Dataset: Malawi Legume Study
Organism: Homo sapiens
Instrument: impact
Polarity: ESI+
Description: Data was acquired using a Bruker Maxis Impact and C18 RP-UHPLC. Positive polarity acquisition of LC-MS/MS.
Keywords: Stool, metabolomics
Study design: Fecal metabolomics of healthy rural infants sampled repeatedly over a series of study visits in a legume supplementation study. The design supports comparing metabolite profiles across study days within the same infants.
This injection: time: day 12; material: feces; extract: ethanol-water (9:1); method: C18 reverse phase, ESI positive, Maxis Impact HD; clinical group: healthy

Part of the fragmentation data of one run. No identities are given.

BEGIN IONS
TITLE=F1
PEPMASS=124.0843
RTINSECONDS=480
124.086 100
83.057 4
116.971 3
82.065 3
84.054 3
END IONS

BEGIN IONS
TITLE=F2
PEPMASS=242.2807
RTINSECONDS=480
242.283 100
184.885 11
201.864 10
167.997 9
144.983 8
238.151 7
112.050 5
169.989 5
END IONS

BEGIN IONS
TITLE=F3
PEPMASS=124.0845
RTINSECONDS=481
124.086 100
116.976 4
111.063 3
END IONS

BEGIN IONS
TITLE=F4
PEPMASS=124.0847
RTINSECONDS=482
124.086 100
82.065 3
83.049 2
116.970 2
END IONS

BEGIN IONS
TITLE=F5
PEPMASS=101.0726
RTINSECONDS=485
101.071 100
98.009 7
97.932 6
END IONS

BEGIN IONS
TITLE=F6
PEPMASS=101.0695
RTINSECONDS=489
101.070 100
98.008 23
89.003 6
END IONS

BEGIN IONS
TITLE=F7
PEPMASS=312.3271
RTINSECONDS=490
312.330 100
310.311 9
86.066 8
149.065 6
184.882 6
158.029 5
276.146 5
310.153 5
232.882 4
270.282 4
164.873 4
218.845 4
111.116 4
242.846 4
END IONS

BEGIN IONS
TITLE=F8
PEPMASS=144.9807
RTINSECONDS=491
121.964 100
144.979 37
132.961 14
104.037 10
118.965 6
131.964 5
END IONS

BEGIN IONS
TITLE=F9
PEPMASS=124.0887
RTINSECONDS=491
124.087 100
83.059 3
100.949 2
END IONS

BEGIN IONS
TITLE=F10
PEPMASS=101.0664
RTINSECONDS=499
101.070 100
98.511 7
END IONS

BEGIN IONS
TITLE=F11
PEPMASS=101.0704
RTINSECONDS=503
101.071 100
98.001 8
END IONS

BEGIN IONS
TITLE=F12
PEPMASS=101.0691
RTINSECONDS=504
101.072 100
99.009 14
79.994 6
92.950 4
END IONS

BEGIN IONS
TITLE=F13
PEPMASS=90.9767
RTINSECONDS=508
89.003 100
88.002 55
END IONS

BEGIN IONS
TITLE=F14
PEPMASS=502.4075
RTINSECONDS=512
184.894 100
116.069 89
252.864 77
386.379 76
285.804 53
135.118 44
320.862 41
352.812 41
442.409 39
227.137 34
284.808 31
253.875 30
370.361 28
443.409 28
END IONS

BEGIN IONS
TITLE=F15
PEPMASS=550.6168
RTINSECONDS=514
298.346 100
190.903 43
384.741 41
299.360 29
548.255 22
141.070 22
409.086 20
305.873 19
548.431 18
165.094 17
242.247 17
548.319 16
99.080 15
162.072 15
END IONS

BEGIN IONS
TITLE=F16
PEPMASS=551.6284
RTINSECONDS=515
551.634 100
384.734 16
254.319 10
80.948 8
164.147 8
284.810 8
218.920 7
139.073 7
244.975 7
298.345 7
492.891 7
548.341 7
175.134 6
344.775 6
END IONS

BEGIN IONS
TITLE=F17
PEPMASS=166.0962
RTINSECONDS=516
166.098 100
124.089 80
125.080 18
126.063 9
107.060 8
149.062 8
114.069 7
131.058 7
80.946 6
149.025 6
121.085 5
END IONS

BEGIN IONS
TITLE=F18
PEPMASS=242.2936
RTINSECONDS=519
85.101 100
83.087 64
233.902 52
172.978 48
201.987 44
127.149 38
END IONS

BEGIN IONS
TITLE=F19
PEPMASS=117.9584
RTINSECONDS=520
94.940 100
76.932 79
117.960 27
95.943 21
END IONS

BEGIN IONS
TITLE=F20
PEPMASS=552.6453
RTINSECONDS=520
550.631 100
550.557 11
216.921 7
384.736 6
299.350 5
175.139 5
298.348 5
547.894 4
221.158 4
350.888 4
231.135 4
398.156 4
148.944 4
117.089 3
END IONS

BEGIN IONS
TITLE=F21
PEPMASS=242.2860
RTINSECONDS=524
242.287 100
195.072 11
130.971 6
90.973 5
235.050 4
END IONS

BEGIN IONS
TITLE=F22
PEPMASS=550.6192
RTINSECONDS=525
550.627 100
298.349 12
296.265 4
445.866 4
465.687 4
291.854 3
83.086 3
216.918 3
190.900 3
446.691 3
390.941 3
534.420 3
340.778 3
380.981 3
END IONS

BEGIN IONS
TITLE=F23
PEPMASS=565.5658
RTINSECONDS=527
565.561 100
310.310 84
282.277 81
311.311 29
309.335 25
284.818 16
184.889 15
281.307 15
352.803 14
328.347 12
385.755 11
182.892 11
327.350 11
350.804 11
END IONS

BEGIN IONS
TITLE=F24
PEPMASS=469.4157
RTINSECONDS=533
469.418 100
284.811 12
352.796 8
467.310 7
132.981 6
424.966 6
258.889 6
158.968 6
370.218 5
163.132 5
327.167 5
210.963 4
299.089 4
385.180 4
END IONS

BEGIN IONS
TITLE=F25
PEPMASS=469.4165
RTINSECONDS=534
469.415 100
284.817 10
467.410 6
162.905 6
302.847 4
451.398 4
352.804 3
133.087 3
184.884 3
344.274 3
464.402 3
176.147 3
246.097 3
256.908 3
END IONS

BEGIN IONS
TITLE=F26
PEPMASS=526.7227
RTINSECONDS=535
190.900 100
184.889 29
191.899 26
266.278 14
524.607 12
268.301 11
117.068 10
188.906 10
291.815 10
494.255 10
158.962 9
190.966 9
388.813 8
90.977 8
END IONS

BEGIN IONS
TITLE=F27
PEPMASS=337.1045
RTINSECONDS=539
337.106 100
269.875 11
84.080 9
294.833 8
301.856 7
179.087 7
280.120 7
112.047 5
252.870 5
255.906 5
184.887 5
202.009 5
182.895 5
END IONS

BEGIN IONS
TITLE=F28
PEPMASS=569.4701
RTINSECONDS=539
566.567 100
283.280 49
311.316 39
310.317 38
569.471 27
328.341 18
567.567 16
282.273 14
312.326 10
565.579 9
470.401 9
190.901 8
566.509 8
184.102 8
END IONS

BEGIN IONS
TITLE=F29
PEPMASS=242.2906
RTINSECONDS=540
184.890 100
209.912 67
202.116 54
85.098 49
92.948 46
197.989 34
133.078 30
END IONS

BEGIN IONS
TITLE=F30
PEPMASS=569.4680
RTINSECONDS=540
566.572 100
569.469 71
283.279 51
183.111 39
310.315 38
282.278 35
352.800 30
284.818 26
311.315 23
299.308 22
567.569 19
84.044 19
327.335 17
282.311 14
END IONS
